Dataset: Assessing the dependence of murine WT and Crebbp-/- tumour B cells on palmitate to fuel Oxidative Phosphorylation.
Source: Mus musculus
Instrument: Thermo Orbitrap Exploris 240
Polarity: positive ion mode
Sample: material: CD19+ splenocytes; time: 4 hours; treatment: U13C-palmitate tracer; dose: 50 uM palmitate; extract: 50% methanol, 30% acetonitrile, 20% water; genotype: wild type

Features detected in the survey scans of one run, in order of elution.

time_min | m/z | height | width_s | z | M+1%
3.97 | 212.090 | 2.4e5 | 21 | - | -
3.97 | 458.670 | 5.4e4 | 18 | - | -
3.99 | 194.085 | 7.6e5 | 14 | - | -
3.99 | 409.212 | 1.4e5 | 16 | - | -
3.99 | 683.264 | 8.3e4 | 15 | - | -
4.00 | 450.194 | 1.0e6 | 16 | 1 | 17
4.00 | 277.062 | 7.5e4 | 19 | - | -
4.00 | 279.093 | 4.3e4 | 65 | - | -
4.02 | 261.088 | 5.5e5 | 17 | 1 | 9
4.02 | 342.169 | 3.9e5 | 15 | 1 | 14
4.02 | 241.102 | 2.1e5 | 17 | - | -
4.02 | 477.205 | 8.5e4 | 10 | - | -
4.02 | 511.108 | 4.9e4 | 19 | - | -
4.02 | 478.171 | 4.3e4 | 128 | - | -
4.04 | 85.076 | 5.7e5 | 5 | - | -
4.04 | 103.087 | 4.4e5 | 4 | - | -
4.04 | 472.176 | 1.8e5 | 19 | 1 | 19
4.04 | 417.198 | 1.3e5 | 18 | - | -
4.04 | 336.311 | 4.4e4 | 114 | - | -
4.07 | 212.102 | 2.5e5 | 32 | - | -
4.08 | 212.088 | 2.5e5 | 24 | - | -
4.08 | 204.118 | 6.0e4 | 6 | - | -
4.10 | 85.076 | 8.0e5 | 4 | - | -
4.10 | 103.087 | 5.9e5 | 4 | - | -
4.10 | 98.071 | 4.2e5 | 4 | - | -
4.10 | 124.087 | 2.1e5 | 5 | - | -
4.10 | 101.071 | 1.6e5 | 4 | - | -
4.11 | 112.051 | 1.1e5 | 14 | - | -
4.11 | 144.102 | 6.1e4 | 19 | - | -
4.11 | 149.023 | 6.0e4 | 35 | - | -
4.11 | 228.098 | 4.9e4 | 11 | - | -
4.11 | 130.050 | 4.7e4 | 25 | - | -
4.13 | 204.128 | 6.9e4 | 12 | - | -
4.13 | 212.137 | 4.8e4 | 56 | - | -
4.16 | 215.094 | 1.3e5 | 21 | - | -
4.16 | 200.237 | 5.1e4 | 27 | - | -
4.18 | 146.082 | 4.1e4 | 45 | - | -
4.19 | 212.098 | 6.7e5 | 3 | - | -
4.21 | 147.092 | 1.0e6 | 9 | - | -
4.21 | 212.090 | 2.3e5 | 9 | - | -
4.21 | 76.076 | 6.7e4 | 17 | - | -
4.22 | 262.165 | 1.2e5 | 18 | - | -
4.25 | 103.087 | 6.2e5 | 4 | - | -
4.25 | 98.071 | 2.1e5 | 4 | - | -
4.25 | 316.069 | 7.7e4 | 178 | - | -
4.25 | 340.123 | 4.7e4 | 20 | - | -
4.27 | 186.124 | 3.5e5 | 78 | - | -
4.27 | 212.090 | 2.7e5 | 6 | - | -
4.30 | 164.143 | 6.5e5 | 14 | - | -
4.32 | 188.201 | 1.7e5 | 20 | - | -
4.32 | 237.185 | 5.5e4 | 59 | - | -
4.33 | 204.116 | 1.5e5 | 15 | - | -
4.33 | 392.288 | 4.4e4 | 141 | - | -
4.35 | 124.087 | 7.0e5 | 4 | - | -
4.35 | 101.071 | 2.7e5 | 6 | - | -
4.35 | 128.082 | 1.5e5 | 6 | - | -
4.35 | 126.103 | 1.1e5 | 4 | - | -
4.35 | 87.055 | 6.2e4 | 7 | - | -
4.36 | 285.185 | 4.3e4 | 22 | - | -
4.38 | 433.042 | 4.2e4 | 91 | - | -
4.39 | 85.028 | 5.1e4 | 22 | - | -
4.41 | 147.092 | 9.3e5 | 11 | - | -
4.41 | 215.094 | 1.1e5 | 5 | - | -
4.41 | 100.074 | 5.0e4 | 57 | - | -
4.41 | 331.186 | 4.1e4 | 78 | - | -
4.43 | 194.085 | 7.2e5 | 13 | - | -
4.43 | 204.116 | 2.7e5 | 8 | - | -
4.43 | 162.076 | 1.5e5 | 19 | - | -
4.43 | 406.203 | 6.1e4 | 29 | - | -
4.43 | 216.098 | 5.7e4 | 10 | - | -
4.43 | 267.174 | 4.7e4 | 84 | - | -
4.43 | 175.133 | 4.4e4 | 95 | - | -
4.44 | 204.112 | 9.4e4 | 10 | - | -
4.44 | 204.135 | 5.9e4 | 17 | - | -
4.46 | 255.232 | 7.3e4 | 173 | - | -
4.46 | 445.666 | 6.0e4 | 21 | - | -
4.46 | 330.264 | 4.4e4 | 36 | - | -
4.46 | 328.202 | 4.2e4 | 87 | - | -
4.47 | 164.143 | 7.5e5 | 5 | - | -
4.47 | 204.128 | 4.4e5 | 12 | - | -
4.47 | 204.117 | 4.0e5 | 12 | - | -
4.47 | 206.135 | 1.3e5 | 17 | - | -
4.47 | 204.133 | 9.0e4 | 18 | - | -
4.47 | 179.005 | 4.8e4 | 14 | - | -
4.47 | 211.144 | 4.2e4 | 69 | - | -
4.49 | 147.092 | 1.0e6 | 7 | - | -
4.49 | 190.107 | 3.0e5 | 116 | - | -
4.49 | 207.127 | 1.1e5 | 12 | - | -
4.49 | 85.029 | 9.4e4 | 15 | - | -
4.49 | 425.188 | 5.5e4 | 201 | - | -
4.49 | 283.274 | 5.1e4 | 27 | - | -
4.49 | 224.092 | 4.2e4 | 7 | - | -
4.50 | 215.128 | 5.0e4 | 70 | - | -
4.50 | 145.050 | 4.9e4 | 17 | - | -
4.50 | 253.180 | 4.9e4 | 222 | - | -
4.50 | 515.987 | 4.3e4 | 24 | - | -
4.52 | 207.130 | 4.7e4 | 9 | - | -
4.52 | 570.458 | 4.7e4 | 112 | - | -
4.52 | 330.155 | 4.4e4 | 7 | - | -
4.52 | 392.207 | 4.2e4 | 25 | - | -
4.53 | 199.107 | 4.2e4 | 7 | - | -
4.55 | 204.165 | 4.8e4 | 7 | - | -
4.55 | 204.140 | 4.6e4 | 15 | - | -
4.57 | 194.118 | 9.0e5 | 25 | 1 | 12
4.57 | 122.097 | 6.7e5 | 55 | - | -
4.57 | 212.090 | 2.8e5 | 7 | - | -
4.57 | 405.223 | 4.9e4 | 60 | - | -
4.57 | 409.245 | 4.6e4 | 9 | - | -
4.57 | 243.159 | 4.1e4 | 26 | - | -
4.58 | 164.143 | 7.2e5 | 55 | - | -
4.58 | 188.128 | 5.0e4 | 39 | - | -
4.58 | 364.342 | 4.9e4 | 158 | - | -
4.60 | 194.084 | 7.5e5 | 17 | - | -
4.61 | 242.223 | 7.4e4 | 61 | - | -
4.61 | 304.175 | 4.4e4 | 160 | - | -
4.61 | 146.084 | 4.1e4 | 49 | - | -
4.64 | 119.090 | 3.6e5 | 16 | 1 | 7
4.67 | 86.097 | 3.4e5 | 17 | - | -
4.67 | 118.083 | 4.2e4 | 5 | - | -
4.69 | 250.209 | 4.8e4 | 147 | - | -
4.69 | 100.078 | 4.5e4 | 10 | - | -
4.69 | 416.239 | 4.1e4 | 75 | - | -
4.71 | 124.087 | 4.3e5 | 5 | - | -
4.71 | 101.071 | 3.5e5 | 4 | - | -
4.71 | 128.082 | 1.9e5 | 4 | - | -
4.71 | 126.103 | 1.7e5 | 4 | - | -
4.71 | 87.055 | 1.1e5 | 8 | - | -
4.71 | 343.187 | 6.3e4 | 63 | - | -
4.71 | 136.087 | 5.9e4 | 32 | - | -
4.72 | 514.312 | 6.9e4 | 17 | - | -
4.72 | 372.151 | 4.3e4 | 13 | - | -
4.75 | 269.088 | 2.5e5 | 13 | - | -
4.75 | 137.046 | 1.9e5 | 14 | - | -
4.77 | 291.070 | 1.5e5 | 13 | - | -
4.78 | 147.092 | 9.3e5 | 21 | - | -
4.78 | 212.089 | 2.2e5 | 15 | - | -
4.82 | 212.098 | 5.1e5 | 4 | - | -
4.85 | 117.139 | 8.4e4 | 14 | - | -
4.86 | 72.081 | 4.4e4 | 25 | - | -
4.89 | 212.088 | 2.4e5 | 17 | - | -
4.91 | 194.085 | 7.6e5 | 14 | - | -
4.91 | 150.058 | 6.5e5 | 10 | 1 | 7
4.91 | 213.101 | 1.1e5 | 54 | - | -
4.91 | 168.066 | 4.1e4 | 44 | - | -
4.92 | 101.071 | 3.5e5 | 6 | - | -
4.92 | 87.055 | 9.4e4 | 7 | - | -
4.92 | 97.076 | 7.9e4 | 9 | - | -
4.94 | 133.032 | 6.3e4 | 13 | - | -
4.96 | 98.071 | 7.6e5 | 6 | - | -
4.96 | 124.087 | 2.9e5 | 6 | - | -
4.96 | 140.082 | 7.1e4 | 9 | - | -
5.00 | 252.163 | 6.0e5 | 16 | - | -
5.05 | 183.138 | 4.7e4 | 76 | - | -
5.07 | 253.166 | 4.5e4 | 13 | - | -
5.08 | 176.092 | 8.5e4 | 65 | - | -
5.13 | 194.085 | 8.4e5 | 11 | - | -
5.13 | 215.094 | 1.2e5 | 38 | - | -
5.13 | 176.128 | 5.0e4 | 16 | - | -
5.14 | 405.199 | 2.4e5 | 183 | - | -
5.16 | 147.092 | 8.0e5 | 6 | - | -
5.16 | 212.089 | 2.9e5 | 24 | - | -
5.16 | 214.107 | 4.5e4 | 37 | - | -
5.17 | 186.124 | 3.9e5 | 45 | - | -
5.17 | 138.055 | 1.2e5 | 13 | - | -
5.19 | 139.050 | 1.1e5 | 19 | - | -
5.19 | 229.143 | 5.0e4 | 69 | - | -
5.21 | 205.097 | 3.7e5 | 12 | 1 | 13
5.21 | 188.071 | 2.9e5 | 12 | 1 | 11
5.22 | 416.185 | 6.1e4 | 11 | - | -
5.24 | 212.099 | 7.3e5 | 4 | - | -
5.25 | 194.085 | 8.7e5 | 8 | - | -
5.27 | 147.092 | 7.6e5 | 11 | - | -
5.27 | 335.158 | 4.5e4 | 33 | - | -
5.27 | 330.264 | 4.3e4 | 72 | - | -
5.28 | 212.110 | 6.3e4 | 6 | - | -
5.30 | 224.113 | 8.0e4 | 15 | - | -
5.31 | 382.201 | 5.8e5 | 166 | - | -
5.31 | 212.089 | 3.6e5 | 25 | - | -
5.31 | 100.074 | 5.3e4 | 64 | - | -
5.33 | 190.107 | 5.2e5 | 54 | - | -
5.33 | 212.090 | 2.6e5 | 9 | - | -
5.33 | 316.162 | 1.1e5 | 81 | - | -
5.33 | 171.118 | 4.2e4 | 16 | - | -
5.35 | 486.281 | 2.3e5 | 184 | 1 | 31
5.35 | 515.988 | 4.5e4 | 43 | - | -
5.36 | 87.055 | 4.2e4 | 12 | - | -
5.38 | 85.076 | 7.0e5 | 3 | - | -
5.38 | 103.087 | 5.3e5 | 3 | - | -
5.38 | 98.071 | 2.8e5 | 4 | - | -
5.38 | 101.071 | 1.4e5 | 4 | - | -
5.38 | 124.087 | 1.1e5 | 6 | - | -
5.38 | 122.071 | 5.8e4 | 7 | - | -
5.38 | 166.086 | 5.3e4 | 32 | - | -
5.38 | 634.271 | 4.3e4 | 65 | - | -
5.41 | 383.205 | 9.9e4 | 62 | - | -
5.41 | 112.051 | 6.0e4 | 12 | - | -
5.42 | 194.085 | 1.0e6 | 10 | - | -
5.42 | 105.074 | 2.5e5 | 214 | - | -
5.42 | 455.181 | 9.3e4 | 10 | - | -
5.44 | 244.093 | 1.4e5 | 12 | - | -
5.46 | 186.124 | 5.2e5 | 38 | - | -
5.46 | 146.980 | 5.1e4 | 51 | - | -
5.47 | 175.123 | 1.0e6 | 11 | - | -
5.47 | 315.159 | 7.6e5 | 204 | - | -
5.47 | 122.097 | 5.4e5 | 34 | - | -
5.49 | 164.143 | 5.6e5 | 8 | - | -
5.53 | 95.061 | 1.0e6 | 22 | - | -
5.53 | 467.147 | 4.4e4 | 55 | - | -
5.55 | 147.092 | 6.9e5 | 23 | - | -
5.56 | 127.050 | 2.2e5 | 17 | - | -
5.56 | 104.073 | 4.7e4 | 7 | - | -
5.58 | 279.159 | 6.5e4 | 68 | - | -
5.58 | 166.975 | 5.2e4 | 41 | - | -
5.58 | 304.175 | 4.1e4 | 5 | - | -
5.61 | 315.301 | 1.0e5 | 178 | - | -
5.61 | 550.709 | 6.6e4 | 74 | - | -
5.61 | 445.667 | 6.4e4 | 12 | - | -
5.61 | 281.150 | 5.5e4 | 66 | - | -
5.61 | 217.107 | 4.8e4 | 7 | - | -
5.61 | 154.044 | 4.4e4 | 56 | - | -
5.63 | 175.123 | 9.8e5 | 7 | - | -
5.63 | 209.069 | 4.7e4 | 27 | - | -
5.64 | 125.130 | 4.2e5 | 6 | - | -
5.64 | 461.139 | 6.7e4 | 23 | - | -
5.64 | 212.033 | 6.2e4 | 56 | - | -
5.64 | 90.055 | 5.4e4 | 29 | - | -
5.64 | 331.002 | 5.1e4 | 28 | - | -
5.64 | 212.114 | 4.6e4 | 15 | - | -
5.66 | 98.071 | 8.6e5 | 4 | - | -
5.66 | 124.087 | 3.3e5 | 6 | - | -
5.66 | 101.071 | 1.8e5 | 5 | - | -
5.66 | 425.179 | 1.7e5 | 216 | - | -
5.66 | 327.008 | 1.0e5 | 222 | - | -
5.67 | 536.141 | 7.7e4 | 13 | - | -
5.67 | 405.173 | 7.0e4 | 47 | - | -
5.67 | 224.113 | 6.4e4 | 12 | - | -
5.67 | 152.057 | 5.9e4 | 9 | - | -
5.67 | 317.154 | 5.3e4 | 50 | - | -
5.67 | 253.216 | 4.5e4 | 45 | - | -
5.69 | 340.619 | 5.2e4 | 37 | - | -
5.69 | 226.995 | 4.5e4 | 8 | - | -
5.69 | 188.054 | 4.3e4 | 8 | - | -
5.70 | 330.155 | 4.3e4 | 44 | - | -
5.72 | 166.072 | 4.9e5 | 11 | 1 | 7
5.72 | 212.051 | 8.0e4 | 7 | - | -
5.72 | 174.112 | 5.8e4 | 24 | - | -
5.72 | 188.128 | 4.6e4 | 48 | - | -
5.72 | 146.980 | 4.5e4 | 33 | - | -
5.72 | 295.165 | 4.3e4 | 19 | - | -
5.72 | 492.187 | 4.1e4 | 26 | - | -
5.74 | 250.051 | 4.4e5 | 220 | - | -
5.74 | 424.187 | 2.9e5 | 206 | - | -
5.74 | 72.081 | 1.1e5 | 11 | - | -
5.74 | 198.124 | 8.2e4 | 83 | - | -
5.74 | 381.188 | 7.3e4 | 20 | - | -
5.74 | 126.156 | 7.3e4 | 8 | - | -
5.74 | 229.180 | 5.8e4 | 34 | - | -
5.74 | 126.117 | 5.8e4 | 6 | - | -
5.74 | 293.633 | 5.2e4 | 7 | - | -
5.74 | 175.133 | 5.2e4 | 21 | - | -
5.74 | 536.642 | 5.0e4 | 9 | - | -
5.74 | 209.128 | 5.0e4 | 23 | - | -
5.74 | 207.065 | 4.9e4 | 5 | - | -
5.74 | 240.123 | 4.9e4 | 8 | - | -
5.74 | 392.288 | 4.2e4 | 17 | - | -
5.75 | 95.061 | 1.0e6 | 9 | - | -
5.75 | 116.071 | 6.1e5 | 5 | - | -
5.75 | 339.621 | 2.5e5 | 72 | - | -
5.75 | 79.125 | 2.2e5 | 13 | - | -
5.75 | 578.274 | 1.5e5 | 42 | - | -
5.75 | 421.201 | 1.0e5 | 9 | - | -
5.75 | 394.190 | 9.8e4 | 20 | - | -
5.75 | 365.252 | 9.6e4 | 11 | - | -
5.75 | 396.169 | 8.3e4 | 13 | - | -
5.75 | 326.160 | 7.0e4 | 43 | - | -
5.75 | 439.211 | 6.5e4 | 36 | - | -
5.75 | 336.148 | 5.8e4 | 21 | - | -
5.75 | 172.110 | 4.4e4 | 86 | - | -
5.75 | 396.247 | 4.2e4 | 7 | - | -
5.75 | 242.139 | 4.1e4 | 8 | - | -
5.77 | 446.169 | 1.5e5 | 62 | - | -
5.77 | 262.144 | 9.8e4 | 7 | - | -
5.77 | 506.205 | 9.5e4 | 14 | - | -
5.77 | 410.184 | 7.5e4 | 11 | - | -
5.77 | 226.993 | 6.9e4 | 9 | - | -
5.77 | 589.994 | 5.3e4 | 20 | - | -
5.77 | 615.262 | 5.3e4 | 17 | - | -
5.77 | 84.045 | 4.5e4 | 31 | - | -
5.77 | 308.197 | 4.4e4 | 112 | - | -
5.77 | 405.223 | 4.1e4 | 37 | - | -
5.78 | 175.123 | 9.1e5 | 26 | 1 | 12
5.78 | 508.347 | 8.8e5 | 12 | 1 | 23
5.78 | 337.224 | 8.2e5 | 15 | 1 | 18
5.78 | 364.268 | 3.4e5 | 13 | 1 | 24
5.78 | 505.222 | 1.4e5 | 16 | - | -
5.78 | 422.185 | 1.4e5 | 11 | - | -
5.78 | 168.069 | 1.3e5 | 41 | - | -
5.78 | 380.174 | 1.2e5 | 15 | - | -
5.78 | 212.053 | 1.1e5 | 29 | - | -
5.78 | 438.305 | 1.0e5 | 14 | - | -
5.78 | 204.114 | 9.8e4 | 18 | - | -
5.78 | 196.097 | 6.0e4 | 18 | - | -
5.78 | 519.176 | 5.8e4 | 9 | - | -
5.78 | 117.102 | 5.8e4 | 260 | - | -
5.78 | 97.991 | 5.8e4 | 27 | - | -
5.78 | 405.191 | 5.7e4 | 39 | - | -
5.78 | 251.185 | 5.0e4 | 31 | - | -
5.78 | 366.284 | 4.8e4 | 10 | - | -
5.78 | 478.337 | 4.8e4 | 8 | - | -
5.78 | 139.018 | 4.6e4 | 44 | - | -
5.78 | 516.414 | 4.4e4 | 18 | - | -
5.78 | 208.170 | 4.1e4 | 33 | - | -
5.80 | 214.099 | 6.6e5 | 58 | - | -
5.80 | 280.121 | 2.3e5 | 15 | - | -
5.80 | 213.123 | 2.2e5 | 349 | - | -
5.80 | 212.108 | 1.1e5 | 15 | - | -
5.80 | 167.163 | 1.0e5 | 9 | - | -
5.80 | 438.179 | 9.5e4 | 8 | - | -
5.80 | 330.239 | 5.5e4 | 10 | - | -
5.80 | 81.128 | 4.3e4 | 9 | - | -
5.80 | 527.157 | 4.2e4 | 27 | - | -
5.81 | 101.079 | 3.3e5 | 98 | - | -
5.81 | 127.134 | 1.9e5 | 14 | - | -
5.81 | 170.100 | 9.8e4 | 11 | - | -
5.81 | 212.143 | 6.1e4 | 27 | - | -
5.81 | 529.336 | 5.0e4 | 11 | - | -
5.81 | 267.174 | 5.0e4 | 70 | - | -
5.81 | 290.072 | 4.8e4 | 17 | - | -
5.81 | 168.102 | 4.4e4 | 17 | - | -
5.83 | 118.086 | 9.7e5 | 7 | - | -
5.83 | 212.138 | 1.1e5 | 14 | - | -
5.83 | 616.177 | 7.5e4 | 17 | - | -
5.83 | 128.143 | 7.1e4 | 12 | - | -
5.83 | 103.087 | 6.1e4 | 11 | - | -
5.83 | 741.306 | 5.7e4 | 15 | - | -
5.83 | 513.326 | 5.6e4 | 13 | - | -
5.83 | 579.278 | 4.9e4 | 40 | - | -
5.83 | 89.071 | 4.5e4 | 27 | - | -
5.84 | 172.116 | 5.3e5 | 194 | - | -
5.84 | 416.028 | 1.2e5 | 46 | - | -
5.84 | 627.116 | 1.2e5 | 79 | - | -
5.86 | 210.112 | 1.1e5 | 85 | - | -
5.86 | 251.054 | 4.2e4 | 53 | - | -
5.88 | 164.143 | 5.4e5 | 86 | - | -
5.88 | 84.081 | 4.6e4 | 13 | - | -
5.88 | 215.128 | 4.4e4 | 32 | - | -
5.88 | 199.108 | 4.2e4 | 11 | - | -
5.89 | 240.109 | 2.3e5 | 10 | - | -
5.89 | 342.202 | 5.9e4 | 21 | - | -
5.89 | 212.071 | 5.2e4 | 31 | - | -
5.89 | 173.117 | 4.9e4 | 112 | - | -
5.89 | 226.994 | 4.8e4 | 7 | - | -
5.89 | 384.214 | 4.7e4 | 36 | - | -
5.89 | 175.108 | 4.3e4 | 9 | - | -
5.91 | 96.064 | 6.5e4 | 93 | - | -
5.91 | 452.395 | 4.1e4 | 53 | - | -
5.92 | 101.071 | 1.9e5 | 4 | - | -
5.92 | 70.065 | 1.3e5 | 4 | - | -
5.92 | 140.082 | 9.0e4 | 4 | - | -
5.92 | 87.055 | 7.4e4 | 13 | - | -
5.92 | 265.166 | 4.4e4 | 123 | - | -
5.94 | 212.109 | 8.0e4 | 10 | - | -
5.95 | 190.107 | 5.5e5 | 34 | - | -
5.95 | 401.195 | 9.2e4 | 49 | - | -
5.95 | 338.342 | 5.3e4 | 8 | - | -
5.95 | 139.018 | 4.8e4 | 17 | - | -
5.97 | 118.086 | 7.2e5 | 13 | - | -
5.97 | 116.067 | 1.3e5 | 8 | - | -
5.97 | 194.102 | 9.7e4 | 21 | - | -
5.98 | 256.059 | 5.0e4 | 18 | - | -
5.98 | 657.256 | 4.9e4 | 17 | - | -
5.98 | 79.029 | 4.1e4 | 8 | - | -
6.00 | 212.033 | 6.1e4 | 13 | - | -
6.00 | 191.111 | 5.9e4 | 79 | - | -
6.02 | 70.065 | 7.3e5 | 6 | 1 | 10
6.02 | 725.714 | 6.1e4 | 10 | - | -
6.02 | 331.172 | 5.2e4 | 13 | - | -
6.02 | 211.133 | 4.4e4 | 40 | - | -
6.03 | 119.081 | 8.7e5 | 6 | - | -
6.03 | 160.097 | 2.1e5 | 39 | - | -
6.03 | 329.280 | 6.0e4 | 15 | - | -
6.03 | 271.227 | 4.7e4 | 33 | - | -
6.03 | 467.147 | 4.6e4 | 10 | - | -
6.03 | 433.043 | 4.4e4 | 21 | - | -
6.05 | 120.084 | 6.9e5 | 6 | - | -
6.05 | 121.087 | 2.8e5 | 10 | - | -
6.05 | 231.134 | 1.5e5 | 34 | 1 | 24
6.05 | 286.176 | 6.2e4 | 7 | - | -
6.05 | 371.122 | 5.1e4 | 6 | - | -
6.05 | 124.087 | 4.6e4 | 10 | - | -
6.05 | 181.134 | 4.2e4 | 49 | - | -
6.06 | 70.065 | 8.5e5 | 7 | 1 | 8
6.06 | 186.124 | 5.0e5 | 8 | - | -
6.06 | 194.048 | 8.9e4 | 11 | - | -
6.06 | 354.202 | 8.4e4 | 13 | - | -
6.06 | 240.123 | 5.1e4 | 17 | - | -
6.06 | 226.994 | 4.8e4 | 24 | - | -
6.06 | 343.186 | 4.5e4 | 19 | - | -
6.06 | 291.069 | 4.2e4 | 29 | - | -
6.06 | 506.348 | 4.1e4 | 6 | - | -
